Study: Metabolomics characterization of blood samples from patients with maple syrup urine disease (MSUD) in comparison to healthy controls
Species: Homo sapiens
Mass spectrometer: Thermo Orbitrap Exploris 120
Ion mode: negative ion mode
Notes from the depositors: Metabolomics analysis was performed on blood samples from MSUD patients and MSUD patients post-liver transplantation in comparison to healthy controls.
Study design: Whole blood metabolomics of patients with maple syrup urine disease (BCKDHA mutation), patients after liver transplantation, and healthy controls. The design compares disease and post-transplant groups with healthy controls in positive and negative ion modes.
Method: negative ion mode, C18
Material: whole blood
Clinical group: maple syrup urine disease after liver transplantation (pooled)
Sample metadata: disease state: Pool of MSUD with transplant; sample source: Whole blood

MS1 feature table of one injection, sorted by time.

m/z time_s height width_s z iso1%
327.164 126 1.0e5 5 - -
455.153 126 7.5e4 1 - -
449.150 126 6.3e4 3 - -
473.115 126 5.8e4 5 - -
142.975 126 5.5e4 5 - -
307.159 126 5.4e4 2 - -
365.141 126 5.4e4 3 - -
284.231 126 5.3e4 7 - -
285.244 126 1.6e5 3 - -
185.155 126 1.1e5 8 - -
611.037 126 8.8e4 4 - -
516.273 127 2.9e5 7 - -
450.258 127 7.7e4 1 - -
68.002 127 6.2e4 14 - -
283.228 127 2.5e5 9 - -
233.155 127 2.5e5 3 1 14
119.033 127 1.9e5 29 - -
220.873 127 8.2e4 7 - -
479.284 127 6.1e4 2 - -
243.197 127 3.8e5 3 1 18
217.035 127 1.8e5 28 - -
281.212 127 8.1e4 5 - -
302.963 127 7.0e4 17 - -
343.995 127 8.5e4 17 - -
100.936 127 7.3e4 4 - -
461.159 127 5.8e4 3 - -
596.334 127 5.8e4 2 - -
365.270 128 1.9e5 6 1 33
250.145 128 1.3e5 2 - -
163.840 128 8.5e4 11 - -
183.012 128 8.1e4 2 - -
339.185 128 8.0e4 2 - -
194.853 128 6.3e4 12 - -
85.029 128 5.5e4 6 - -
217.050 128 5.2e4 11 - -
379.156 128 1.9e5 7 - -
218.876 128 1.1e5 8 - -
189.861 128 7.5e4 11 - -
173.118 128 6.3e4 8 - -
348.275 128 6.1e4 2 - -
223.170 128 5.6e4 4 - -
190.859 128 5.4e5 12 - -
478.294 128 3.9e5 5 1 22
192.856 128 3.6e5 13 - -
216.880 128 3.4e5 11 - -
219.875 128 2.7e5 14 - -
221.155 128 2.6e5 2 1 17
394.175 128 8.3e4 6 - -
374.164 128 7.5e4 4 - -
130.948 128 5.8e4 6 - -
241.923 128 5.4e4 5 - -
570.132 128 5.3e4 2 - -
114.936 128 4.9e4 7 - -
347.259 128 2.2e5 6 1 26
691.178 128 1.8e5 3 1 48
501.173 128 1.8e5 4 1 44
397.169 128 1.5e5 3 - -
487.131 128 1.2e5 4 - -
385.258 128 1.1e5 5 - -
476.278 128 1.0e5 5 - -
308.223 128 9.4e4 3 - -
240.925 128 8.5e4 7 - -
613.032 128 8.3e4 5 - -
389.270 128 7.0e4 5 - -
369.127 128 7.0e4 4 - -
383.211 128 6.3e4 3 - -
582.378 128 6.0e4 3 - -
514.258 128 5.7e4 2 - -
384.261 128 5.5e4 5 - -
411.094 129 5.6e5 4 1 20
341.250 129 5.2e5 6 1 25
279.164 129 5.1e5 3 1 14
396.146 129 4.8e5 4 1 20
622.222 129 2.0e5 4 1 42
544.305 129 1.5e5 6 1 37
340.254 129 1.5e5 5 - -
857.519 129 1.4e5 17 - -
681.398 129 1.3e5 2 1 50
480.310 129 1.2e5 2 - -
481.354 129 1.1e5 6 - -
173.882 129 8.2e4 9 - -
623.344 129 7.1e4 2 - -
479.155 129 7.0e4 4 - -
595.203 129 6.6e4 3 - -
553.267 129 6.4e4 3 - -
355.266 129 6.3e4 4 - -
569.134 129 6.0e4 4 - -
241.217 129 5.2e4 4 - -
78.919 129 6.8e5 2 - -
277.184 129 2.9e5 5 1 17
401.252 129 1.4e5 5 - -
698.513 129 1.3e5 19 - -
183.012 129 1.3e5 4 - -
379.247 129 1.2e5 4 - -
77.792 129 9.0e4 4 - -
144.866 129 8.9e4 12 - -
475.199 129 8.9e4 17 - -
883.534 129 7.9e4 23 - -
699.497 129 7.7e4 20 - -
432.193 129 7.6e4 3 - -
122.023 129 7.4e4 38 - -
643.443 129 6.4e4 4 - -
237.950 129 5.8e4 17 - -
393.172 129 4.2e5 5 - -
313.176 129 4.0e5 4 - -
165.041 129 3.8e5 3 - -
323.169 129 2.3e5 6 1 22
165.038 129 1.2e5 21 - -
488.128 129 1.2e5 4 - -
465.102 129 9.2e4 4 - -
409.146 129 8.9e4 5 - -
645.327 129 8.0e4 3 - -
400.256 129 7.7e4 6 - -
726.544 129 7.2e4 21 - -
623.164 129 7.1e4 2 - -
98.939 129 4.8e5 8 - -
421.227 129 1.9e5 3 1 28
864.576 129 1.5e5 13 - -
345.243 129 1.1e5 7 - -
830.592 129 1.0e5 14 - -
747.566 129 9.9e4 6 - -
432.218 129 9.9e4 4 - -
679.063 129 8.9e4 4 - -
82.028 129 5.3e4 16 - -
323.259 130 3.4e5 4 - -
762.585 130 1.6e5 13 - -
475.175 130 6.8e4 4 - -
600.331 130 6.0e4 3 - -
205.014 130 5.9e4 27 - -
373.045 130 5.5e4 2 - -
199.170 130 6.8e5 1 - -
235.170 130 1.8e5 4 - -
342.270 130 1.5e5 4 - -
421.280 130 7.5e4 15 - -
480.279 130 7.1e4 3 - -
523.364 130 6.5e4 6 - -
321.220 130 6.2e4 2 - -
343.266 130 6.6e5 3 1 20
619.289 130 3.0e5 3 1 32
387.273 130 2.3e5 3 - -
763.512 130 2.3e5 15 - -
498.263 130 1.8e5 2 1 40
255.197 130 1.4e5 5 - -
629.003 130 1.3e5 2 - -
399.184 130 1.3e5 2 - -
386.277 130 1.2e5 2 - -
376.226 130 1.1e5 5 - -
355.195 130 7.8e4 5 - -
568.982 130 7.8e4 4 - -
381.263 130 5.7e4 2 - -
216.038 130 5.3e4 5 - -
493.354 130 5.0e4 3 - -
131.944 131 7.0e5 13 - -
357.265 131 1.6e5 5 - -
544.268 131 1.2e5 5 - -
249.186 131 1.1e5 4 - -
316.979 131 1.0e5 14 - -
377.231 131 5.0e4 3 - -
78.919 131 6.9e5 2 - -
321.244 131 2.4e5 7 1 23
405.268 131 1.1e5 10 - -
461.327 131 9.0e4 10 - -
435.312 131 7.0e4 8 - -
411.312 131 6.5e4 7 - -
117.021 131 5.3e4 2 - -
353.200 131 5.8e5 2 1 11
670.038 131 2.1e5 3 - -
659.342 131 7.8e4 2 - -
81.296 131 6.8e4 1 - -
699.517 131 6.2e4 20 - -
763.588 131 5.6e4 3 - -
211.170 131 5.3e4 4 - -
679.024 131 5.2e4 2 - -
425.110 131 3.6e5 3 1 23
291.200 131 1.6e5 6 - -
430.296 131 1.1e5 2 1 38
388.180 131 9.3e4 3 - -
145.027 131 8.1e4 20 - -
523.310 131 7.9e4 4 - -
673.481 131 7.8e4 12 - -
705.194 131 7.4e4 3 - -
429.205 131 6.8e4 4 - -
441.359 131 6.4e4 4 - -
329.270 131 5.7e4 7 - -
383.143 131 5.3e4 2 - -
761.581 132 3.7e5 12 - -
668.456 132 1.6e5 10 1 66
636.238 132 1.3e5 2 - -
595.289 132 1.2e5 4 - -
502.144 132 1.1e5 2 - -
576.331 132 1.0e5 4 - -
501.146 132 1.0e5 3 - -
865.579 132 8.9e4 19 - -
656.022 132 8.1e4 4 - -
673.358 132 6.7e4 2 - -
567.282 132 6.2e4 2 - -
425.327 132 5.8e4 8 - -
762.508 132 4.4e5 18 - -
407.187 132 3.7e5 4 1 22
515.189 132 1.6e5 3 - -
